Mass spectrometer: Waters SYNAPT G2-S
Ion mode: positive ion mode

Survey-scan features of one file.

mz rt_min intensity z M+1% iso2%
110.0354 4.49 1.9e4 1 5 -
802.2433 4.49 2.7e3 1 56 -
212.9581 4.49 1.7e3 - - -
674.3127 4.49 1.5e3 1 56 -
159.0279 4.58 3.8e3 - - -
120.0199 4.58 2.5e3 - - -
160.0759 4.63 1.2e4 1 10 -
799.2444 4.63 8.1e3 - - -
311.0388 4.63 3.6e3 - - -
235.0142 4.63 2.1e3 - - -
171.1493 4.63 1.6e3 - - -
175.0019 4.71 5.1e3 - - -
180.0325 4.71 2.7e3 - - -
240.1018 4.77 7.9e4 1 15 2
260.1856 4.85 2.9e3 1 21 -
126.0666 4.85 1.7e3 - - -
518.3003 4.91 1.6e3 - - -
832.2364 4.97 1.6e4 1 82 64
373.2737 4.97 2.2e3 - - -
341.0173 4.97 1.9e3 1 36 -
446.0524 5.05 5.9e3 - - -
338.0494 5.05 4.6e3 - - -
444.0552 5.05 4.4e3 - - -
499.0551 5.05 4.0e3 - - -
448.0491 5.05 3.6e3 - - -
340.0460 5.05 3.5e3 - - -
501.0519 5.05 2.7e3 - - -
497.0581 5.05 2.5e3 - - -
391.0523 5.05 2.0e3 - - -
393.0490 5.05 1.7e3 - - -
605.0598 5.05 1.7e3 - - -
342.0433 5.05 1.6e3 - - -
758.2182 5.11 2.5e4 - - -
684.1998 5.11 1.8e4 - - -
760.2171 5.11 1.4e4 1 50 23
377.1444 5.11 2.8e3 1 25 -
688.1964 5.25 2.0e3 - - -
208.1694 5.39 1.0e4 1 18 -
316.2111 5.39 3.7e3 1 22 -
234.9629 5.39 2.2e3 - - -
